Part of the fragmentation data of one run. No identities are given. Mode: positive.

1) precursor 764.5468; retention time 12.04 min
**s [over 40%]** 764.5466
**w [up to 10%]** 351.2327 351.7332 389.2625 409.7777 438.2937 467.3230 496.3521 524.3737 554.3857 632.9421 744.8807 745.2008 745.5272

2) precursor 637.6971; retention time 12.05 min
**s [over 40%]** 637.6963
**m [10 to 40%]** 158.9676 410.2708 435.9753 467.3374 584.9108
**w [up to 10%]** 281.1122 380.2526 407.2827 460.3231 468.8285 475.3141 494.0737 536.3731

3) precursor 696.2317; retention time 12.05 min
**s [over 40%]** 696.2361
**m [10 to 40%]** 392.9243 398.9210 416.2827 431.2915 436.2534 467.3209 467.8218 523.7456 576.9187 691.3364 693.2165
**w [up to 10%]** 207.0226 540.7004

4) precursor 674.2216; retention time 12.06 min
**s [over 40%]** 674.2200
**m [10 to 40%]** 158.0940 158.9726 163.0013 255.0701 298.9934 388.2514 402.2792 423.2842 474.6749 511.3564 527.3369 642.9593 670.7264

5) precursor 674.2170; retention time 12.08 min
**s [over 40%]** 674.2208
**m [10 to 40%]** 357.2608 391.8041 395.7609 403.2599 439.2898 469.3172 482.3395 489.3398 637.4434 670.7498 671.4734
**w [up to 10%]** 353.2292 473.9799

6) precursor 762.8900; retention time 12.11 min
**s [over 40%]** 175.1340 380.2531 389.2601 409.2744 409.7776 438.2988 447.3031 467.3231 467.8216 496.3374 525.8643 554.8830 563.3864 720.5120

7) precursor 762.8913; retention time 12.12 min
**s [over 40%]** 157.1070 175.1376 233.1796 351.2322 380.2552 389.2611 409.2788 438.3010 447.3041 467.3206 467.8217 525.3614 738.5248 759.8868

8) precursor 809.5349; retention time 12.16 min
**s [over 40%]** 764.2081 764.5444 764.8798 765.2128
**m [10 to 40%]** 186.1356 244.1738 279.0415 336.0291 382.9265 437.1987 438.2842 534.3422 741.1887 759.2223

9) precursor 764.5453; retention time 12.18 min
**s [over 40%]** 764.5457
**w [up to 10%]** 99.0848 313.2081 380.2567 389.2612 438.2968 447.3080 467.3202 467.8209 496.3438 496.8406 554.3850 679.4800 737.5125

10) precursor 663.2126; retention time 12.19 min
**s [over 40%]** 663.2141
**m [10 to 40%]** 204.0064 227.0786 328.2397 379.2436 401.9186 438.7921 525.8599 540.3710 548.9109 566.3738 598.4136 659.9437 661.2620

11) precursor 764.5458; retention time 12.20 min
**s [over 40%]** 764.5444
**w [up to 10%]** 117.0947 186.1316 351.2338 409.2788 438.3005 447.3042 467.3183 496.3399 496.8429 505.3489 525.3666 554.8886 611.4191

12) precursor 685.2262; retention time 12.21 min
**s [over 40%]** 685.2246
**m [10 to 40%]** 342.2278 380.7589 409.2645 447.2845 592.4083 682.1591 683.3797
**w [up to 10%]** 421.9582 441.2567 576.4435 583.4128 637.1976 681.7365

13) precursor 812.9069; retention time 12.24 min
**s [over 40%]** 764.2092 764.5371 764.8754 812.9097
**m [10 to 40%]** 438.3002 496.3556 722.2197 765.2120 765.5472 788.1450
**w [up to 10%]** 87.0432 540.3875 765.0165 798.9924

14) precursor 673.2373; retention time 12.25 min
**s [over 40%]** 133.0902 186.1244 255.1669 333.8856 382.2571 396.7575 447.3152 467.3256 488.3297 519.3495 547.3725 599.3809 612.4265 628.9235

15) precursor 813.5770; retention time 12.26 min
**s [over 40%]** 764.8795 813.5797
**m [10 to 40%]** 172.1130 337.2293 357.2273 373.2309 438.3012 453.9924 582.4112 764.2158 764.9684 765.2086 765.5533 765.8874

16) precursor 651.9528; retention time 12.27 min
**s [over 40%]** 304.2747 325.2252 336.2189 337.0395 417.7669 431.3040 459.3095 464.9779 494.0100 554.3931 583.4166 593.4253 648.7112 649.2328

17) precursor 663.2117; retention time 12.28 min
**s [over 40%]** 663.2139
**w [up to 10%]** 163.0028 192.0266 371.2651 380.2554 410.2668 416.2652 461.3102 467.9882 496.3550 561.7196 569.3831 577.3994 614.8316

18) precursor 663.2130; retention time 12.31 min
**s [over 40%]** 663.2098
**w [up to 10%]** 158.9655 189.0158 255.0613 319.1863 324.1067 431.3081 460.3372 461.8083 511.3358 548.8960 584.4050 605.9104 619.0760

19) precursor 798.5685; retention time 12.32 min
**s [over 40%]** 798.5626
**m [10 to 40%]** 696.4849
**w [up to 10%]** 208.1411 221.0075 228.0589 276.0173 335.2199 379.7387 429.7931 576.4138 634.9352 710.9821 737.5204 795.8821

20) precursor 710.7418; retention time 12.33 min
**s [over 40%]** 710.7395
**m [10 to 40%]** 328.2368 371.2258 418.2780 424.7962 424.9437 426.7734 464.6981 474.6502 628.9532 634.4444 634.9402 690.4907 707.4839

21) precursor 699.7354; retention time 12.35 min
**s [over 40%]** 699.7305
**m [10 to 40%]** 158.9688 189.0568 226.9575 323.2090 359.2319 373.2391 388.2465 432.2778 496.3383 569.3859 652.2130 662.9613 696.7533

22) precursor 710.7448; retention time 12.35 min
**s [over 40%]** 710.7366
**m [10 to 40%]** 89.0579 323.1983 373.2363 415.3112 431.2757 440.9677 468.6577 474.3227 640.4725 663.1127 674.2162 706.9856 707.4350

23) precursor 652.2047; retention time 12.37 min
**s [over 40%]** 652.2039
**w [up to 10%]** 158.9844 175.0157 247.8561 330.8777 338.8847 381.7486 410.3194 439.2906 450.3817 524.8401 593.2115 621.4487 646.1459

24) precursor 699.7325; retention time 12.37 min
**s [over 40%]** 158.9676 663.2336 663.4629
**m [10 to 40%]** 221.0166 232.1150 387.9220 426.2772 431.9643 469.3214 584.4080 610.1073 664.9886 696.4686 697.2206

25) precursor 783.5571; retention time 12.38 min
**s [over 40%]** 783.5615
**m [10 to 40%]** 389.2588 438.2971 583.4087 764.2049 764.5427
**w [up to 10%]** 342.2357 380.2603 447.3035 496.3349 688.9776 711.2322 733.2376 780.2230

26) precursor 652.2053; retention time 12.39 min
**s [over 40%]** 652.2014
**w [up to 10%]** 343.2236 359.2355 368.2439 377.2595 391.2487 435.9475 449.3031 468.3197 525.3531 554.8807 583.9025 606.9285 643.3292

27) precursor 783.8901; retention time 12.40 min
**s [over 40%]** 783.8897
**m [10 to 40%]** 157.1058 641.4412
**w [up to 10%]** 186.1310 389.2633 409.2707 409.7819 467.8230 526.3724 548.0392 563.3810 738.5197 764.5352 782.1158

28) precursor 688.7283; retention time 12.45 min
**s [over 40%]** 688.7277
**m [10 to 40%]** 209.7939 339.2106 359.7338 360.2242 411.2544 470.3169 474.6900 525.8701 526.3899 591.3830 606.4010 635.9464 686.8193

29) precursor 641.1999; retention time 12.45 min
**s [over 40%]** 641.2019
**m [10 to 40%]** 267.1821 417.2762 442.4602 467.3168 484.0742 535.4871 638.7642
**w [up to 10%]** 148.9896 182.9758 226.9588 298.1607 378.9456 403.2149

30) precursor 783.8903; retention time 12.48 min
**s [over 40%]** 783.8884
**w [up to 10%]** 175.1404 389.2543 438.2901 467.3142 468.3264 496.3474 525.3664 525.8588 553.8722 554.3911 554.8859 583.4113 780.1004

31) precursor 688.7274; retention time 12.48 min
**s [over 40%]** 688.7277
**m [10 to 40%]** 221.0089 313.2020 366.2477 389.7521 402.2687 411.2767 475.3261 482.6529 555.3798 653.1882 679.4192 680.9642 684.9594

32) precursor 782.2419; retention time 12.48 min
**s [over 40%]** 117.0961 380.7560 389.2603 438.2983 447.2979 467.3165 467.8182 496.3466 496.8474 525.3657 554.3887 563.3935 764.5380 779.5443

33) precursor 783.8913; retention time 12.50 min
**s [over 40%]** 783.8905
**w [up to 10%]** 215.1471 247.8341 380.2461 437.2856 438.2952 438.7979 447.3006 467.3178 496.3470 505.3460 525.3633 554.8854 583.9168

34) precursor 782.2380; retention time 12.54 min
**s [over 40%]** 99.0827 117.0964 438.3003 438.7992 466.8131 467.3231 496.3430 505.3338 525.8610 562.8630 583.4003 612.4277 612.9268 661.4527

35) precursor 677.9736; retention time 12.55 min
**s [over 40%]** 677.9744
**m [10 to 40%]** 108.0905 292.1833 337.2286 412.2824 432.2986 468.8093 493.3551 577.3881 582.3907 591.4256 627.9468 633.4836 667.4919

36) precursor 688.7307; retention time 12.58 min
**s [over 40%]** 688.7294
**m [10 to 40%]** 221.0097 389.2556 438.3075 446.7986
**w [up to 10%]** 317.2048 338.2163 373.2449 418.2276 448.2369 489.3261 627.8828 651.5237 685.2934

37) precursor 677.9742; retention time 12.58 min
**s [over 40%]** 677.9727
**m [10 to 40%]** 103.0781 366.2444 373.2378 447.3030 504.3342
**w [up to 10%]** 388.2503 396.9538 397.2809 454.6656 471.1578 489.6580 511.3404 642.4421

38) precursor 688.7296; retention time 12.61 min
**s [over 40%]** 688.7280
**m [10 to 40%]** 117.0951 133.0951 416.2809 438.3011 468.3080 496.8683 548.3804 562.3363 632.9845 651.2146 653.5249 686.9863
**w [up to 10%]** 469.9938

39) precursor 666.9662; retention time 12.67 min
**s [over 40%]** 666.9684
**m [10 to 40%]** 139.0804 179.1240 262.0341 379.3290 481.3271 489.8563 540.7352 554.3881 564.4030 584.3892 652.2347 663.7183 663.9488

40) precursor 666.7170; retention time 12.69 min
**s [over 40%]** 666.7195
**m [10 to 40%]** 123.9463 158.9727 340.1155 417.7761 439.2961 440.9559 459.9840 469.8082 523.0291 540.3651 576.3860 614.4460 663.6884

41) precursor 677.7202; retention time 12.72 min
**s [over 40%]** 677.7201
**m [10 to 40%]** 373.2466
**w [up to 10%]** 322.8167 331.3916 371.2477 392.9344 411.9521 427.1686 431.2798 441.0020 489.3216 507.9991 561.0546 655.9002

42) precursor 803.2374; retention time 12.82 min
**s [over 40%]** 438.3023 467.3125 783.5547 803.2418
**m [10 to 40%]** 350.8149 351.7427 388.0933 409.7767 462.9551 468.8035 554.8826 737.5195 762.2742 801.5276

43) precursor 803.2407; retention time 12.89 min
**s [over 40%]** 803.2362
**m [10 to 40%]** 409.2695 438.2902 800.1050
**w [up to 10%]** 90.9804 342.2226 351.7387 702.7314 725.4570 741.9670 761.0952 768.0267 783.9012 797.9576

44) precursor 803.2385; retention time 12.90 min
**s [over 40%]** 803.2402
**m [10 to 40%]** 380.7541 438.2979 496.3370 496.8344 525.3691 554.3892 583.3404
**w [up to 10%]** 438.3456 545.3895 583.3926 621.4496 761.4020 797.3068

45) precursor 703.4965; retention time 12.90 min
**s [over 40%]** 329.2482 366.2437 381.7495 392.2716 421.2795 536.6779 566.3867 584.7577 620.4218 651.9435 656.4230 666.9706 667.2273 699.9988

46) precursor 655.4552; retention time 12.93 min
**s [over 40%]** 655.4583
**m [10 to 40%]** 392.2051 401.2527 438.2919 446.2982 508.6662 525.3634 554.8834 591.3773 605.4067 643.9993 652.4447 652.4976 653.2061

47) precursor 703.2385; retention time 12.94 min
**s [over 40%]** 703.2408
**m [10 to 40%]** 158.9686 226.9525 310.8493 373.2355 391.9217 415.9314 433.2788 435.9685 518.8646 525.3712 584.7343 658.7841 686.4692

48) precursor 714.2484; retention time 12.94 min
**s [over 40%]** 714.2444
**m [10 to 40%]** 107.9717 343.1686 345.2118 380.2481 416.9334 430.9563 441.9453 543.3585 601.3829 650.4172 666.9476 692.9693 712.4506

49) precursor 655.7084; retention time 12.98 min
**s [over 40%]** 655.7057
**m [10 to 40%]** 193.0165 273.1945 306.1916 359.7375 388.2666 403.2587 409.9490 425.9448 438.3062 591.8953 594.2917 601.7102 648.2447

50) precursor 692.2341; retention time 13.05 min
**s [over 40%]** 692.2338
**m [10 to 40%]** 151.0890 378.2538 402.7845 409.2793 418.2387 475.3016 491.9270 498.6829 591.4274 626.5447 688.7598 688.9725 690.1848

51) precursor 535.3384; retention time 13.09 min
**s [over 40%]** 535.3385
**m [10 to 40%]** 140.0386 142.9781 158.9636 188.0827 254.9230 255.0671 267.0719 299.1126 301.2169 368.1419 374.2355 487.2903 532.4419

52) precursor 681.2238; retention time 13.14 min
**s [over 40%]** 681.2247
**m [10 to 40%]** 259.1779 308.1884 313.2084 343.1251 366.7433 374.2509 381.7490 439.2890 467.8071 497.3515 565.3812 605.4178 677.7947

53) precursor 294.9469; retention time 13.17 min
**s [over 40%]** 115.9669 117.9615
**m [10 to 40%]** 78.9306 90.9781 95.8893 116.9727 128.0634 133.9783 135.9727 158.9695 254.2878
**w [up to 10%]** 168.0100 196.1222 229.9598

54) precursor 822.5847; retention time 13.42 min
**s [over 40%]** 99.0803 157.1187 221.0102 331.2052 438.2996 458.8226 467.8085 496.3387 554.8765 603.4102 613.4921 656.3803 740.5027 822.5839

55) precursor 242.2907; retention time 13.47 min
**s [over 40%]** 142.1618 242.2896
**m [10 to 40%]** 100.1142 115.9629 130.1593 143.0751 143.1683 184.1820 184.2127 186.2241 187.2307
**w [up to 10%]** 87.9357 128.1454 153.1677

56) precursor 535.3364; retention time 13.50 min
**s [over 40%]** 535.3350
**m [10 to 40%]** 103.9516 163.0100 174.9706 184.8869 186.8928 209.8885 231.1010 239.0530 248.0027 278.1947 301.2149 315.1539 349.2419

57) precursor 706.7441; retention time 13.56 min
**s [over 40%]** 255.1644 706.7465
**m [10 to 40%]** 263.1200 264.1367 347.2325 369.1689 381.2755 389.2629 481.8380 488.3532 625.4106 643.1287 670.2310 679.4213

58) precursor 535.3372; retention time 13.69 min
**s [over 40%]** 535.3372
**m [10 to 40%]** 271.1647 363.8026 399.1538
**w [up to 10%]** 132.1107 197.0311 242.9361 286.1229 299.0473 303.1523 331.0337 332.0689 401.1382 401.3014

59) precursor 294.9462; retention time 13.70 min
**s [over 40%]** 115.9671 117.9633
**m [10 to 40%]** 119.9580 133.9800 158.9673 229.9627 231.9568
**w [up to 10%]** 55.0639 90.9774 135.9714 140.9906 173.0933 181.0073 250.9707

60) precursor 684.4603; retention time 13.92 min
**s [over 40%]** 684.4666
**m [10 to 40%]** 205.0192 228.9672 233.8207 320.2315 344.2221 351.2320 372.9120 401.9152 409.2624 430.9381 641.4343 648.1936 648.2341

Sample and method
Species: Mus musculus
Instrument: maXis
Treatment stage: Pre-treatment
Treatment: 2FL in drinking water
Time: d1 before treatment
Material: feces
Method: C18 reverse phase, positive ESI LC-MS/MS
